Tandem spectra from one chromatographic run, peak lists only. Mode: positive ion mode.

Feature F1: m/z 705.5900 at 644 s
123.041 3
137.057 1
181.089 1
193.084 1
209.081 1
703.359 1
703.435 1
703.465 2
703.570 1
705.589 100

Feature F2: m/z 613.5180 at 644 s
123.042 10
181.086 10
195.099 9
197.080 8
209.079 15
237.109 15
295.154 9
305.249 9
329.157 10
613.519 100

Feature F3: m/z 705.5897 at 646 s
123.040 3
181.084 3
645.366 3
671.382 12
672.394 5
703.351 2
703.423 3
703.472 2
703.587 3
705.591 100

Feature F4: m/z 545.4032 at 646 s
123.042 6
179.104 2
181.084 2
193.085 2
209.081 2
543.343 2
543.377 2
543.433 3
543.475 4
545.403 100

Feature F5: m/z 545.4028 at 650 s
123.041 3
181.085 2
193.082 2
195.099 3
209.077 3
235.130 2
543.389 2
543.435 3
543.474 3
545.401 100

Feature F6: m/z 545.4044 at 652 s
123.043 2
137.056 3
181.083 2
197.076 3
209.077 4
239.128 2
543.328 2
543.393 4
543.473 4
545.403 100

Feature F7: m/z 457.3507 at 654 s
123.041 3
137.057 5
181.084 2
197.077 4
209.079 3
237.107 2
255.125 4
323.144 2
455.260 3
457.351 100

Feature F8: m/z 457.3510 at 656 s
123.042 6
179.066 2
195.098 3
209.080 3
253.101 2
255.121 3
269.137 2
329.158 3
455.324 2
457.352 100

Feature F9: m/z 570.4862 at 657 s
123.044 3
137.057 3
179.072 2
181.085 3
193.085 3
195.100 3
209.079 4
237.112 2
267.121 2
570.486 100

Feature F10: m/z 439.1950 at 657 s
121.064 52
123.042 55
137.059 73
181.084 76
193.083 54
209.077 80
237.111 100
251.089 50
267.121 67
437.216 58

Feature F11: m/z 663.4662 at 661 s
137.056 3
179.069 4
181.083 4
195.098 4
197.078 3
237.109 4
329.160 3
661.392 3
661.488 3
663.465 100

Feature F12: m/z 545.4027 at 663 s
123.042 4
197.080 2
221.117 1
223.094 2
237.111 2
485.393 1
543.273 2
543.373 2
543.441 3
545.403 100

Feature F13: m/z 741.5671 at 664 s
181.085 2
195.098 2
705.591 100
706.595 45
707.597 11
738.509 2
738.610 2
739.552 2
739.653 2
741.568 23

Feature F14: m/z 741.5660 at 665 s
123.043 4
181.084 2
237.112 3
432.350 2
705.590 100
706.593 48
707.599 11
738.505 3
738.594 3
741.565 27

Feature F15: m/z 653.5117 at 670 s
123.040 4
137.058 4
181.083 3
209.079 3
237.115 3
345.241 86
346.244 13
650.455 11
651.440 4
653.511 100

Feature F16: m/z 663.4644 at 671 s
123.041 3
137.057 3
181.082 3
197.080 4
209.074 2
237.108 3
365.189 3
661.405 2
661.454 3
663.464 100

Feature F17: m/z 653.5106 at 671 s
123.042 3
193.083 2
223.132 3
237.112 2
331.262 2
345.239 53
346.244 13
650.454 7
651.441 3
653.512 100

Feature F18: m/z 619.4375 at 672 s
123.043 3
137.058 1
181.082 2
209.081 3
251.128 2
539.997 2
617.336 2
617.429 2
617.475 2
619.438 100

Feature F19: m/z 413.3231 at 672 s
121.061 3
123.042 6
163.075 3
181.081 3
195.101 3
209.078 3
223.094 5
283.115 3
411.190 2
413.324 100

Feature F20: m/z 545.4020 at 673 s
137.054 1
179.107 1
181.083 2
209.081 3
223.092 2
265.105 2
487.417 2
543.332 2
543.448 2
545.401 100

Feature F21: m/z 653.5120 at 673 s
123.041 2
209.078 1
223.132 2
331.262 1
345.241 48
346.243 11
347.247 1
650.452 4
651.455 1
653.512 100

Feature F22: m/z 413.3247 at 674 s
123.042 7
179.067 3
181.081 5
197.081 2
209.080 6
217.104 3
223.091 4
239.089 2
255.117 3
413.326 100

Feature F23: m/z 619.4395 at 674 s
181.087 2
209.079 2
223.096 2
237.106 1
313.161 2
617.293 2
617.326 2
617.427 3
617.489 2
619.439 100

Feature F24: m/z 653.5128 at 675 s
223.129 1
331.262 1
345.241 55
346.244 13
347.247 2
553.427 2
650.461 2
653.513 100

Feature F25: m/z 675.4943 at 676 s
123.042 8
137.059 6
353.245 92
354.248 28
355.244 6
367.221 100
368.224 18
673.501 7
673.582 6
675.491 30

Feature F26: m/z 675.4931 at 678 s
181.084 4
211.095 4
353.244 90
354.247 21
367.223 100
368.228 20
369.224 4
672.554 5
673.577 4
675.492 29

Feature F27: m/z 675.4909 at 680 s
181.084 6
193.081 6
353.243 100
354.245 20
367.221 99
368.225 27
369.228 6
673.509 5
673.563 7
675.493 34

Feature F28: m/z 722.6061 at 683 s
123.043 3
137.058 3
414.335 100
415.339 27
416.343 2
722.605 4

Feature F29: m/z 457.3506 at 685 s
123.042 6
137.058 3
165.051 3
183.061 2
197.079 3
209.077 3
237.108 2
255.121 5
267.119 3
457.351 100

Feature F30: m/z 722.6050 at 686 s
181.084 2
193.085 3
237.110 3
251.126 2
414.336 100
415.340 27
416.345 3
685.439 3
722.605 16

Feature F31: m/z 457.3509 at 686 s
123.041 10
179.068 3
193.084 3
197.076 5
251.120 3
255.118 3
267.120 2
325.164 2
455.234 2
457.352 100

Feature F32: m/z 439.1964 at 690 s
123.042 100
137.057 38
179.069 43
181.084 68
195.101 28
209.079 60
223.097 33
237.111 41
251.127 58
437.242 49

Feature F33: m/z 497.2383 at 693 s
123.043 100
137.056 39
177.089 42
181.083 63
193.083 44
237.108 44
251.130 41
255.117 34
295.153 50
495.261 46

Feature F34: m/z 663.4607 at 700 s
307.153 3
383.138 6
439.203 18
495.267 38
496.270 13
551.329 27
552.332 11
607.388 14
608.395 6
663.464 100

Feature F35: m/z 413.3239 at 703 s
181.087 4
209.081 5
211.098 2
223.096 4
255.121 3
293.128 3
353.187 3
411.201 4
411.234 3
413.323 100

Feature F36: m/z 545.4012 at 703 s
123.042 5
137.058 2
181.083 3
195.096 2
197.078 2
209.077 2
255.123 2
543.392 4
543.512 2
545.401 100

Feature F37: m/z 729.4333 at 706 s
80.948 38
349.211 68
353.243 97
367.221 28
635.503 47
636.502 29
657.481 43
685.435 100
686.436 59
727.619 34

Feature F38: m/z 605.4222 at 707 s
123.042 6
137.060 2
177.086 2
197.077 3
209.079 2
211.094 3
367.177 2
603.403 5
603.501 2
605.423 100

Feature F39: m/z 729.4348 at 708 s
123.042 23
327.231 23
349.212 44
353.242 93
354.248 29
635.497 25
657.481 29
685.434 100
686.437 62
727.618 32

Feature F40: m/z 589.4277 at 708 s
123.041 3
181.085 2
195.099 3
197.081 3
251.127 3
253.105 2
311.151 2
587.416 5
587.476 3
589.427 100

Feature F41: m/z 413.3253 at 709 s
123.040 3
181.085 6
195.097 3
197.080 3
205.083 2
209.081 11
235.129 3
279.117 3
411.305 3
413.325 100

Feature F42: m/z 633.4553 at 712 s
123.042 4
137.058 3
181.085 2
195.100 4
197.080 3
327.137 3
329.159 5
631.340 3
631.444 3
633.456 100

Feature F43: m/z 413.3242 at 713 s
121.061 3
123.042 5
179.067 3
181.082 3
209.080 9
223.096 3
237.115 3
267.125 3
411.199 3
413.325 100

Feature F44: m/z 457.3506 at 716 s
123.041 4
137.057 4
181.083 3
193.084 2
197.076 2
209.078 3
255.119 4
269.129 3
295.148 2
457.350 100

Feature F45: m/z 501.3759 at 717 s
123.041 5
137.056 3
179.066 1
181.085 4
195.104 2
223.094 2
255.122 2
309.168 2
499.256 2
501.376 100

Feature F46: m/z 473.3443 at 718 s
123.041 3
137.058 1
181.083 3
191.071 1
193.081 1
209.079 2
255.114 1
471.278 2
471.330 3
473.344 100

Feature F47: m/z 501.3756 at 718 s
123.041 3
137.059 2
181.084 5
195.097 3
197.079 4
209.080 2
211.094 2
237.112 4
253.108 3
501.375 100

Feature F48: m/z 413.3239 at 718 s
181.082 5
183.062 3
195.097 2
197.076 3
209.080 7
237.113 3
253.139 2
255.123 5
411.200 5
413.324 100

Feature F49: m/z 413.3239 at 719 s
123.041 5
179.068 4
181.084 3
197.079 4
209.079 6
223.098 4
267.122 3
411.201 3
411.308 3
413.324 100

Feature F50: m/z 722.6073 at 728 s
123.041 4
137.058 3
181.083 3
197.082 3
209.077 5
414.334 100
415.339 28
416.343 4
685.432 6
722.604 97

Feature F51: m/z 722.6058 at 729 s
123.043 2
137.057 3
197.078 3
209.078 3
323.151 2
414.335 100
415.338 32
416.345 4
685.437 7
722.605 92

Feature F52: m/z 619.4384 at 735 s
123.042 3
137.060 2
181.086 2
195.099 2
197.081 2
209.078 3
329.157 2
540.005 2
617.429 3
619.438 100

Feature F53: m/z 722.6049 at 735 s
292.225 2
414.335 76
415.338 19
416.340 4
685.435 2
722.605 100

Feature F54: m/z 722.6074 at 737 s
414.336 77
415.338 19
416.345 3
722.607 100

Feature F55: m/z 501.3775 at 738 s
90.977 15
158.966 17
181.085 4
226.953 9
252.879 3
311.150 4
320.864 4
351.185 4
499.355 4
501.378 100

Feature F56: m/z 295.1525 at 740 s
90.977 100
158.965 25
214.120 4
226.954 8
237.110 4
293.140 5

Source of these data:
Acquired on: maXis
Study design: Crude synthetic mixtures of N-acyl amides, made with fatty acids of different chain lengths and unsaturation, were analysed by LC-MS/MS. The spectra serve as reference standards for reverse metabolomics searches of public datasets. There is no biological comparison.
Run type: standard
Material: synthetic N-acyl amide mixture from C20:2 fatty acid
Method: LC-MS/MS positive mode, maXis Q-ToF
Title: Synthetic mixtures of acyl amides
